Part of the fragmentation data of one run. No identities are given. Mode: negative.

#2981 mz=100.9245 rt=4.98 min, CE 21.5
mass/charge I(rel)
=======================
99.9243     36
100.8984    1
100.9246    39
100.9321    100
100.9622    1
101.0228    1

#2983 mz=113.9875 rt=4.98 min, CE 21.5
mass/charge I(rel)
=======================
68.9942     100
69.9975     89
97.9298     82
113.9875    25

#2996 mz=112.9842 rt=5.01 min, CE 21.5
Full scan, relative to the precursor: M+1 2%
mass/charge I(rel)
=======================
68.9942     100
112.9841    10

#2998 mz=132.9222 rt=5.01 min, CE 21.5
mass/charge I(rel)
=======================
100.9322    9
115.9193    100
116.9194    5
132.9222    19

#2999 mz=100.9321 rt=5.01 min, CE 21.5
mass/charge I(rel)
=======================
71.0198     2
100.9321    100

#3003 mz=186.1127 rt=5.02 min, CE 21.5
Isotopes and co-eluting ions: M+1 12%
mass/charge I(rel)
=======================
70.9864     11
70.9906     5
99.9242     4
115.9189    3
125.0958    58
141.9042    5
142.0940    5
142.8969    4
158.8913    4
186.1125    100

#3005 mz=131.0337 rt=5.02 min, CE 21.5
mass/charge I(rel)
=======================
85.0642     13
87.0437     40
99.9242     45
113.9248    100
131.0337    13

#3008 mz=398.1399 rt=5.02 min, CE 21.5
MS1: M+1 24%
mass/charge I(rel)
=======================
70.0512     14
99.9240     74
115.9194    43
140.9073    13
144.9223    55
171.1613    18
193.9251    33
304.0877    15
353.1416    100

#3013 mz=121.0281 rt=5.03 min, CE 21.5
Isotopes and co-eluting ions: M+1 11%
mass/charge I(rel)
=======================
100.9239    2
121.0281    100

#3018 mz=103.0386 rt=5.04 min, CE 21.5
mass/charge I(rel)
=======================
57.0331     72
59.0123     15
99.9242     27
100.9246    100
103.0384    41

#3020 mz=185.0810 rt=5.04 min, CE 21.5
mass/charge I(rel)
=======================
123.0802    12
125.0957    27
138.8888    9
140.8654    8
140.8988    41
141.0907    100
156.8934    49
185.0811    84

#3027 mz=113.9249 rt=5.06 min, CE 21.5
mass/charge I(rel)
=======================
57.9629     1
68.9942     17
69.9976     16
71.0878     4
97.9299     12
113.9248    100

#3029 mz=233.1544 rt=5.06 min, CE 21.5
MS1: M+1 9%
mass/charge I(rel)
=======================
83.0483     1
159.0646    1
233.1541    100

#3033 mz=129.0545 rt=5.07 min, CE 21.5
mass/charge I(rel)
=======================
84.9838     44
85.0278     42
99.9243     100
101.0232    32
129.0544    57

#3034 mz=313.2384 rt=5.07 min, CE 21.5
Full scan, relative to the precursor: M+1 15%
mass/charge I(rel)
=======================
75.0072     100
87.9768     8
91.0205     14
96.1034     9
151.0045    10
163.8391    18
200.8078    9
249.7525    9
255.2321    11
313.2405    53

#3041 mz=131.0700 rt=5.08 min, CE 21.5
mass/charge I(rel)
=======================
85.0644     10
87.0437     25
98.9378     8
99.9243     48
107.8487    4
113.9248    100
117.0842    4
122.0146    4
131.0699    19

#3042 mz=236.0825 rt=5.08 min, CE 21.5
mass/charge I(rel)
=======================
53.0317     18
72.9701     18
103.9188    60
145.9300    29
174.0085    23
176.0247    90
178.0398    100
190.9282    43
236.0834    39

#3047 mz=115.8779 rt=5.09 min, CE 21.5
mass/charge I(rel)
=======================
71.0237     8
99.9243     100
115.8818    5

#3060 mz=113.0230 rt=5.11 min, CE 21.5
mass/charge I(rel)
=======================
68.9942     100

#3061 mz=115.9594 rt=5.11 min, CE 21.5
mass/charge I(rel)
=======================
99.9243     100
115.9614    6

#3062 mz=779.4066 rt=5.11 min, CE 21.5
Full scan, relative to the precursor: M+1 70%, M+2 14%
mass/charge I(rel)
=======================
101.0596    72
199.1681    36
240.1128    36
314.3007    37
425.1670    100
598.8555    34
607.3325    58
661.7462    35
687.2444    46

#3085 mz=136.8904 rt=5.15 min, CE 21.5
mass/charge I(rel)
=======================
93.0332     7
136.8905    100

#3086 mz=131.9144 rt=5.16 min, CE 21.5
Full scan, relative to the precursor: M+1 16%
mass/charge I(rel)
=======================
99.9244     7
100.9322    7
115.9193    100

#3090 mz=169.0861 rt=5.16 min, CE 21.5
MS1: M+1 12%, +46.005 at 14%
mass/charge I(rel)
=======================
60.9353     3
71.0487     7
93.9781     3
125.0596    8
125.0958    100
169.0858    41

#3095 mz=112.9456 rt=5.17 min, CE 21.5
mass/charge I(rel)
=======================
68.9942     100

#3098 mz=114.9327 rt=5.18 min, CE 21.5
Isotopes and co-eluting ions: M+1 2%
mass/charge I(rel)
=======================
68.9942     9
97.9300     9
99.9243     75
114.9327    100

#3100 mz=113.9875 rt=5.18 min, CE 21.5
mass/charge I(rel)
=======================
68.9942     100
69.9975     88
97.9298     61
113.9873    19

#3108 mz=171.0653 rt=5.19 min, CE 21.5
mass/charge I(rel)
=======================
57.9621     7
109.0641    13
127.0749    100
127.1114    17
132.9988    9
141.0293    8
171.0650    40

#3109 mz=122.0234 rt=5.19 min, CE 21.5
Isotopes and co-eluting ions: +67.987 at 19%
mass/charge I(rel)
=======================
68.0586     7
72.0179     7
94.0283     34
122.0233    100

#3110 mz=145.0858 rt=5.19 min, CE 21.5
mass/charge I(rel)
=======================
69.8892     13
99.9243     9
100.9322    76
101.0591    4
101.9324    10
115.9193    100
116.9193    11
116.9273    5

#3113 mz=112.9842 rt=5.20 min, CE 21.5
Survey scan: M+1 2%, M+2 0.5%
mass/charge I(rel)
=======================
68.9942     100
112.9841    9

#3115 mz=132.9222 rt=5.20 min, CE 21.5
mass/charge I(rel)
=======================
100.9322    9
115.9193    100
116.9196    5
132.9221    20

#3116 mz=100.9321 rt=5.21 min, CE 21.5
mass/charge I(rel)
=======================
83.9292     1
100.9322    100

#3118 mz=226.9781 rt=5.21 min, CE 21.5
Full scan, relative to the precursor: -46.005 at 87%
mass/charge I(rel)
=======================
68.9942     5
89.0420     3
112.9842    100
140.8325    3
189.9232    3

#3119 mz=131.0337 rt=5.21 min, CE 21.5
mass/charge I(rel)
=======================
85.0643     10
87.0437     29
87.9173     4
98.9375     6
99.9244     41
113.9248    100
131.0336    14

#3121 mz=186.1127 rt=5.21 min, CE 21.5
mass/charge I(rel)
=======================
125.0958    53
139.8880    4
141.9034    5
142.0943    4
142.8972    4
158.8924    8
174.9343    3
186.1127    100

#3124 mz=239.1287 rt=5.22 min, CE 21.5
mass/charge I(rel)
=======================
70.9865     32
70.9906     17
110.0785    10
112.9843    18
154.0630    10
172.7982    11
189.1510    11
195.1383    100
223.0279    40
239.1289    38

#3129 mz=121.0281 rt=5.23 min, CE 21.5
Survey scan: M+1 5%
mass/charge I(rel)
=======================
94.0159     2
94.0282     2
121.0281    100

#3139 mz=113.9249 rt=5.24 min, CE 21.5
mass/charge I(rel)
=======================
57.0330     1
68.9942     28
69.9975     21
71.0865     3
71.0906     2
97.9298     11
113.9248    100

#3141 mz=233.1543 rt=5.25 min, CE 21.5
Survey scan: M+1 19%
mass/charge I(rel)
=======================
99.0074     1
147.8331    1
188.9419    1
233.1541    100

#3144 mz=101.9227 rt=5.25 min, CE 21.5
mass/charge I(rel)
=======================
99.9243     100
101.9226    42

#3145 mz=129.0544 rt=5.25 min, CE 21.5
mass/charge I(rel)
=======================
84.9835     47
85.0280     73
97.9297     24
99.9243     100
101.0153    20
101.0231    34

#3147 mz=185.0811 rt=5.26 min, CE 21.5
mass/charge I(rel)
=======================
99.9242     13
116.9274    12
123.0800    21
125.0959    22
127.8884    12
140.8986    36
141.0907    100
156.8937    69
158.9183    9
185.0813    77

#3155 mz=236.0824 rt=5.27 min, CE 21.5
mass/charge I(rel)
=======================
87.9236     17
101.9537    18
103.9188    79
107.9247    21
112.9839    23
174.0093    24
176.0248    96
178.0406    100
236.0833    22

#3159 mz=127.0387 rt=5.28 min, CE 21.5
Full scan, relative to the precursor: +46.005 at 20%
mass/charge I(rel)
=======================
83.0487     100
90.0424     39
102.0624    32

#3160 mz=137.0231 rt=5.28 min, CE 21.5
mass/charge I(rel)
=======================
78.0785     12
90.0847     10
93.0332     93
137.0232    100

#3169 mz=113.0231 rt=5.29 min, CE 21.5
mass/charge I(rel)
=======================
68.9942     100

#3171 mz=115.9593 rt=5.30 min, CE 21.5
mass/charge I(rel)
=======================
99.9243     100
115.9631    5

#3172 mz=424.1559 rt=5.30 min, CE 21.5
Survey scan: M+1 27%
mass/charge I(rel)
=======================
70.8779     26
89.9696     4
94.9517     5
99.9243     64
100.9319    18
115.9194    50
144.9223    57
306.1754    5
337.0265    5
379.1577    100

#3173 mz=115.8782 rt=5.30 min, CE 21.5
mass/charge I(rel)
=======================
99.9243     100
115.8763    5

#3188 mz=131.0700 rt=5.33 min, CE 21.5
mass/charge I(rel)
=======================
85.0644     10
87.0436     41
98.9377     8
99.9243     53
112.9492    5
113.9247    100
131.0701    22

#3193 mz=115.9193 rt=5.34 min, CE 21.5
mass/charge I(rel)
=======================
99.9243     12
115.9193    100

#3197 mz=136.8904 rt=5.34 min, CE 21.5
mass/charge I(rel)
=======================
59.0587     1
93.0331     5
136.8904    100

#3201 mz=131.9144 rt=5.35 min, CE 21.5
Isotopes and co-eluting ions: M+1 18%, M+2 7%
mass/charge I(rel)
=======================
70.8903     3
99.9244     9
100.9320    6
115.9193    100

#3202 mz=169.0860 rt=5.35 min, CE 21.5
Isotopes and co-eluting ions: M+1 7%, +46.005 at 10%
mass/charge I(rel)
=======================
71.0485     11
83.0485     5
97.0639     7
125.0594    7
125.0958    100
134.8930    5
135.9573    4
141.0907    4
169.0860    42

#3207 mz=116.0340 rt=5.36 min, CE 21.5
mass/charge I(rel)
=======================
99.9243     100

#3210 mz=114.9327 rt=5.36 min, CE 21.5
mass/charge I(rel)
=======================
68.9942     11
70.9127     7
97.9299     11
99.9243     78
114.9327    100

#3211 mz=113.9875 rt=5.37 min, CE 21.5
mass/charge I(rel)
=======================
68.9942     100
69.9976     89
97.9299     32
113.9874    18

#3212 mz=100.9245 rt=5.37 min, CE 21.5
mass/charge I(rel)
=======================
99.9243     33
100.8981    1
100.9246    32
100.9321    100
100.9629    1

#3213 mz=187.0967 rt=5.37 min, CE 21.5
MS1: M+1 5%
mass/charge I(rel)
=======================
99.9240     2
113.9249    4
115.9195    2
125.0958    46
126.0990    2
142.8970    3
143.8983    3
158.8918    5
159.8925    6
187.0968    100

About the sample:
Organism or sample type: Solanum lycopersicum
MS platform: Thermo Q Exactive Plus Orbitrap
Treatment: hypoxia (48 h waterlogging)
Extract: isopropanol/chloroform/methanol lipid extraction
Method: C30 reversed phase, negative mode
Material: roots
Strain: Moneymaker
Sample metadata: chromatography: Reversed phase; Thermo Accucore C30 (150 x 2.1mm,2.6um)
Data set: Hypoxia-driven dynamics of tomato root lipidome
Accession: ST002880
